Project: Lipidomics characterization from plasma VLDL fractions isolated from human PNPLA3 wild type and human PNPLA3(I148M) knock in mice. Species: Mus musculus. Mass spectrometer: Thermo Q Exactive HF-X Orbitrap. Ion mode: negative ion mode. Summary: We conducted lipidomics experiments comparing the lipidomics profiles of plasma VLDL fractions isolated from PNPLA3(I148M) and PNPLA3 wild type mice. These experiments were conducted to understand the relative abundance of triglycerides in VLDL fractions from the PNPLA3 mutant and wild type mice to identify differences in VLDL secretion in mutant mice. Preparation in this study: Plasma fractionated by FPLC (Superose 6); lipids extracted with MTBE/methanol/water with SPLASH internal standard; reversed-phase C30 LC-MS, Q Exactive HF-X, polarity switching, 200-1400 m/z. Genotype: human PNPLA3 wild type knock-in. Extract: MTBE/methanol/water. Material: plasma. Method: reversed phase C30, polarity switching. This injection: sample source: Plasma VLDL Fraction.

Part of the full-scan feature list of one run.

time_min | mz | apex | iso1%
13.77 | 560.876 | 1.7e5 | -
13.77 | 248.830 | 1.0e5 | -
13.77 | 880.566 | 9.5e4 | -
13.77 | 790.502 | 7.6e4 | -
13.78 | 249.023 | 1.4e5 | -
13.78 | 773.534 | 1.2e5 | -
13.78 | 638.813 | 1.1e5 | -
13.78 | 278.111 | 7.9e4 | -
13.78 | 314.109 | 7.4e4 | -
13.78 | 844.949 | 7.2e4 | -
13.81 | 357.064 | 1.5e5 | -
13.81 | 247.795 | 1.0e5 | -
13.81 | 250.160 | 9.6e4 | -
13.81 | 838.949 | 8.1e4 | -
13.83 | 372.114 | 2.0e5 | -
13.83 | 906.586 | 9.4e4 | -
13.83 | 262.990 | 7.5e4 | -
13.83 | 731.624 | 7.5e4 | -
13.83 | 358.086 | 7.3e4 | -
13.84 | 582.511 | 2.0e5 | -
13.84 | 752.526 | 1.8e5 | 42
13.84 | 316.948 | 1.8e5 | -
13.84 | 650.499 | 1.4e5 | -
13.86 | 757.648 | 2.8e5 | 42
13.86 | 413.091 | 1.3e5 | -
13.87 | 248.941 | 3.3e5 | -
13.87 | 248.906 | 2.9e5 | -
13.87 | 664.573 | 1.3e5 | -
13.89 | 955.555 | 1.1e5 | -
13.90 | 249.002 | 3.0e5 | -
13.90 | 911.568 | 1.1e5 | 60
13.92 | 663.570 | 3.2e5 | -
13.92 | 864.614 | 1.6e5 | 47
13.92 | 825.636 | 1.3e5 | -
13.92 | 248.831 | 9.9e4 | -
13.92 | 249.015 | 7.9e4 | -
13.92 | 294.954 | 7.3e4 | -
13.92 | 554.939 | 7.3e4 | -
13.95 | 414.125 | 1.2e5 | -
13.95 | 229.049 | 1.1e5 | -
13.95 | 1082.556 | 9.7e4 | -
13.95 | 262.124 | 7.3e4 | -
13.96 | 819.572 | 7.8e4 | -
13.98 | 1014.568 | 2.7e5 | 76
13.98 | 961.606 | 1.9e5 | 54
13.98 | 221.154 | 1.0e5 | -
13.98 | 1076.538 | 8.5e4 | -
13.98 | 1029.593 | 7.9e4 | -
13.98 | 357.078 | 7.5e4 | -
13.99 | 219.648 | 2.5e5 | 21
13.99 | 868.564 | 1.8e5 | 63
13.99 | 219.655 | 1.7e5 | -
13.99 | 219.899 | 1.6e5 | -
13.99 | 1008.545 | 1.4e5 | 69
13.99 | 219.905 | 1.1e5 | -
13.99 | 526.817 | 8.3e4 | -
13.99 | 878.104 | 8.0e4 | -
14.01 | 793.631 | 1.8e5 | 49
14.01 | 248.826 | 9.4e4 | -
14.01 | 895.584 | 7.3e4 | -
14.04 | 846.550 | 2.5e5 | 52
14.04 | 341.108 | 9.8e4 | -
14.04 | 666.511 | 9.7e4 | -
14.04 | 299.919 | 9.4e4 | -
14.04 | 229.050 | 9.0e4 | -
14.05 | 427.156 | 1.4e5 | -
14.05 | 815.602 | 1.3e5 | -
14.05 | 801.615 | 9.6e4 | -
14.05 | 249.214 | 8.1e4 | -
14.05 | 436.978 | 7.8e4 | -
14.05 | 474.933 | 7.3e4 | -
14.06 | 770.962 | 2.0e5 | -
14.06 | 499.436 | 1.3e5 | -
14.06 | 358.899 | 1.1e5 | -
14.06 | 551.884 | 8.5e4 | -
14.06 | 496.850 | 7.3e4 | -
14.08 | 560.877 | 9.3e4 | -
14.09 | 248.945 | 2.8e5 | -
14.09 | 574.820 | 1.1e5 | -
14.09 | 246.121 | 9.8e4 | -
14.11 | 899.569 | 3.5e5 | 62
14.11 | 330.112 | 3.3e5 | 32
14.11 | 745.560 | 2.1e5 | -
14.11 | 466.945 | 2.1e5 | -
14.11 | 494.853 | 1.5e5 | -
14.11 | 236.106 | 1.0e5 | -
14.12 | 750.545 | 1.3e5 | -
14.14 | 804.649 | 3.5e5 | -
14.14 | 472.936 | 2.4e5 | -
14.14 | 804.692 | 1.7e5 | -
14.14 | 454.901 | 1.1e5 | -
14.14 | 357.153 | 1.1e5 | -
14.14 | 955.575 | 1.0e5 | -
14.14 | 488.949 | 7.5e4 | -
14.15 | 795.553 | 1.5e5 | -
14.15 | 935.538 | 1.3e5 | -
14.15 | 919.563 | 1.1e5 | -
14.15 | 521.916 | 9.0e4 | -
14.17 | 201.395 | 3.1e5 | -
14.17 | 249.006 | 2.8e5 | -
